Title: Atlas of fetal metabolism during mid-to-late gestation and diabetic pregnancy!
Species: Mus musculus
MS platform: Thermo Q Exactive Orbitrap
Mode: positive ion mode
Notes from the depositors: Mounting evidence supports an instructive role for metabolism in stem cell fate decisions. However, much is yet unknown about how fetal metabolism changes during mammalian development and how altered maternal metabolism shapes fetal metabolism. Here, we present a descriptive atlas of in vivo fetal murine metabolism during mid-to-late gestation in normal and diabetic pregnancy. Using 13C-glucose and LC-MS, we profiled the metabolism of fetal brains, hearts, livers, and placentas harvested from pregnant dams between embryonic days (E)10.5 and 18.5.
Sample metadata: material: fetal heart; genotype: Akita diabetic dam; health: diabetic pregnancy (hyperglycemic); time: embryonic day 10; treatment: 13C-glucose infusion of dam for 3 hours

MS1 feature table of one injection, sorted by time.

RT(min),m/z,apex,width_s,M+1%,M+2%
20.15,259.963,7.3e3,320,-,-
20.15,185.117,3.9e3,188,-,-
20.21,212.061,2.8e4,21,-,-
20.21,274.959,8.7e3,330,-,-
20.21,239.014,8.5e3,334,-,-
20.21,275.941,5.2e3,280,-,-
20.21,79.014,5.0e3,35,-,-
20.21,318.939,4.4e3,35,-,-
20.21,334.874,4.3e3,39,-,-
20.27,212.132,1.8e4,17,-,-
20.27,261.946,9.4e3,330,-,-
20.27,462.883,4.1e3,101,-,-
20.33,295.009,4.8e3,283,-,-
20.33,343.895,4.5e3,129,-,-
20.33,195.065,4.3e3,28,-,-
20.38,212.127,2.8e4,14,-,-
20.38,277.958,1.6e4,325,-,-
20.44,240.048,1.7e4,327,-,-
20.44,538.840,6.7e3,309,-,-
20.50,331.944,5.0e3,283,-,-
20.50,300.965,3.9e3,53,-,-
20.50,188.092,3.9e3,45,-,-
20.56,300.923,1.5e4,333,-,-
20.56,403.938,9.7e3,287,-,-
20.56,260.943,5.9e3,276,-,-
20.56,164.092,4.9e3,254,-,-
20.56,116.107,4.5e3,217,-,-
20.56,204.160,3.8e3,38,-,-
20.62,212.014,2.6e4,73,-,-
20.62,79.003,4.0e3,21,-,-
20.68,212.056,7.3e3,17,-,-
20.68,275.957,5.7e3,312,-,-
20.68,319.929,5.4e3,316,-,-
20.68,375.903,4.1e3,214,-,-
20.74,120.024,2.0e4,348,-,-
20.74,264.159,4.2e3,105,-,-
20.74,215.158,4.0e3,111,-,-
20.74,252.991,3.8e3,63,-,-
20.79,251.978,2.6e4,329,-,-
20.79,174.947,5.7e3,316,-,-
20.79,397.907,4.3e3,38,-,-
20.79,187.097,4.2e3,269,-,-
20.79,354.036,4.0e3,28,-,-
20.85,257.968,9.4e3,322,-,-
20.85,335.907,7.4e3,312,-,-
20.85,214.940,5.5e3,323,-,-
20.85,199.014,4.4e3,283,-,-
20.91,197.017,9.3e4,323,-,-
20.91,415.916,4.6e3,240,-,-
20.97,212.012,2.0e4,24,-,-
20.97,142.052,6.4e3,323,-,-
20.97,413.884,4.1e3,73,-,-
20.97,199.076,4.0e3,104,-,-
20.97,84.045,3.9e3,28,-,-
21.02,140.021,7.7e3,351,-,-
21.02,321.913,6.4e3,389,-,-
21.08,142.006,2.5e4,337,-,-
21.08,453.903,1.2e4,300,-,-
21.08,316.991,9.6e3,340,-,-
21.08,143.049,7.6e3,334,-,-
21.08,337.941,7.2e3,308,-,-
21.08,360.902,6.0e3,302,-,-
21.08,113.060,4.4e3,232,-,-
21.08,150.027,4.1e3,91,-,-
21.14,198.001,4.4e4,334,-,-
21.14,212.176,2.5e4,73,-,-
21.14,212.053,9.0e3,271,-,-
21.14,212.140,8.4e3,31,-,-
21.14,212.116,7.0e3,97,-,-
21.14,277.969,5.1e3,127,-,-
21.14,294.056,4.4e3,126,-,-
21.20,325.961,8.8e3,268,-,-
21.20,82.014,4.2e3,265,-,-
21.26,212.063,2.2e4,56,-,-
21.26,294.025,1.9e4,325,-,-
21.26,156.003,1.4e4,283,-,-
21.26,165.068,1.1e4,351,-,-
21.26,281.971,6.2e3,280,-,-
21.26,175.990,4.9e3,225,-,-
21.26,340.041,4.5e3,38,-,-
21.32,198.017,4.6e3,280,-,-
21.32,445.055,4.4e3,115,-,-
21.32,187.133,3.9e3,49,-,-
21.37,183.098,8.1e3,330,-,-
21.37,462.146,5.4e3,265,-,-
21.37,158.049,4.6e3,243,-,-
21.37,167.107,4.2e3,52,-,-
21.49,199.980,1.2e4,297,-,-
21.55,138.071,1.0e4,305,-,-
21.55,155.990,8.2e3,301,-,-
21.55,102.013,6.4e3,345,-,-
21.55,153.091,4.4e3,356,-,-
21.60,118.006,7.6e3,290,-,-
21.60,217.007,5.9e3,280,-,-
21.60,253.967,5.3e3,280,-,-
21.60,173.081,4.8e3,345,-,-
21.60,200.951,4.4e3,302,-,-
21.66,174.014,8.5e3,269,-,-
21.66,226.098,4.8e3,348,-,-
21.66,348.978,4.0e3,153,-,-
21.72,212.060,2.6e4,42,-,-
21.72,341.938,8.0e3,276,-,-
21.72,204.160,3.9e3,52,-,-
21.78,119.040,1.1e5,348,-,-
21.78,199.996,2.2e4,327,-,-
21.78,282.925,8.4e3,298,-,-
21.78,313.000,5.5e3,243,-,-
21.78,254.064,5.2e3,243,-,-
21.78,79.014,4.6e3,101,-,-
21.78,336.953,4.1e3,182,-,-
21.84,212.131,2.5e4,21,-,-
21.84,178.969,1.7e4,313,-,-
21.84,222.946,1.0e4,337,-,-
21.84,263.961,9.1e3,268,-,-
21.84,180.087,5.0e3,334,-,-
21.84,221.074,4.1e3,35,-,-
21.89,269.005,1.9e4,285,-,-
21.89,277.970,4.9e3,66,-,-
21.89,340.041,4.0e3,21,-,-
21.95,162.045,7.1e3,312,-,-
21.95,282.973,6.7e3,178,-,-
21.95,191.028,5.6e3,175,-,-
21.95,271.090,5.0e3,254,-,-
22.01,123.041,7.0e4,369,-,-
22.01,250.994,5.6e4,305,-,-
22.01,195.983,4.7e4,334,-,-
22.01,212.177,3.1e4,86,-,-
22.01,216.048,3.0e4,312,-,-
22.01,233.968,2.4e4,318,-,-
22.01,215.974,2.3e4,323,-,-
22.01,145.019,1.9e4,363,-,-
22.01,219.971,1.3e4,294,-,-
22.01,95.040,1.2e4,225,-,-
22.01,419.915,1.0e4,297,-,-
22.01,125.038,9.7e3,362,-,-
22.01,180.003,9.6e3,302,-,-
22.01,245.020,7.4e3,290,-,-
22.01,100.025,6.1e3,338,-,-
22.01,155.982,5.4e3,250,-,-
22.01,202.107,4.7e3,352,-,-
22.01,332.053,4.3e3,17,-,-
22.01,188.092,4.1e3,69,-,-
22.01,118.050,4.0e3,56,-,-
22.07,141.051,5.2e4,348,-,-
22.07,174.001,4.0e4,305,-,-
22.07,196.967,1.7e4,337,-,-
22.07,260.997,1.5e4,294,-,-
22.07,116.002,1.2e4,312,-,-
22.07,139.030,1.0e4,250,-,-
22.07,168.044,8.2e3,297,-,-
22.07,437.925,6.4e3,286,-,-
22.07,205.119,3.8e3,52,-,-
22.13,163.030,1.9e4,348,-,-
22.13,124.097,1.8e4,420,-,-
22.13,212.986,7.0e3,268,-,-
22.19,304.987,6.7e3,276,-,-
22.19,251.993,5.6e3,298,-,-
22.24,159.008,9.9e3,257,-,-
22.30,135.067,4.0e4,288,-,-
22.30,121.019,2.0e4,243,-,-
22.30,143.011,4.6e3,232,-,-
22.30,212.069,3.8e3,17,-,-
22.36,173.017,3.8e4,282,-,-
22.36,247.983,1.9e4,276,-,-
22.36,203.994,9.9e3,283,-,-
22.36,124.041,8.6e3,351,-,-
22.36,297.948,7.3e3,283,-,-
22.36,143.031,6.1e3,334,-,-
22.36,79.030,5.2e3,77,-,-
22.36,130.933,4.3e3,157,-,-
22.36,84.045,4.2e3,77,-,-
22.36,274.906,4.1e3,17,-,-
22.36,178.099,3.8e3,87,-,-
22.42,182.024,6.7e4,286,-,-
22.42,166.046,5.2e4,330,-,-
22.42,212.129,3.0e4,28,-,-
22.42,375.925,1.1e4,272,-,-
22.42,188.024,5.0e3,63,-,-
22.42,96.024,4.7e3,196,-,-
22.42,279.093,4.7e3,185,-,-
22.42,161.037,4.6e3,261,-,-
22.42,252.991,4.6e3,18,-,-
22.42,196.126,4.6e3,118,-,-
22.42,164.025,4.6e3,111,-,-
22.42,223.051,4.4e3,164,-,-
22.48,224.076,1.1e4,203,-,-
22.48,88.058,1.0e4,403,-,-
22.48,284.988,6.6e3,294,-,-
22.48,300.965,4.9e3,112,-,-
22.53,240.998,8.1e3,287,-,-
22.53,344.955,4.8e3,132,-,-
22.59,97.992,6.1e4,344,-,-
22.59,140.997,2.0e4,268,-,-
22.59,328.979,4.0e3,70,-,-
22.65,162.929,6.6e4,344,-,-
22.65,122.007,4.5e4,337,-,-
22.65,136.950,3.2e4,337,-,-
22.65,96.958,2.9e4,333,-,-
22.65,197.009,2.1e4,290,-,-
22.65,304.937,1.8e4,311,-,-
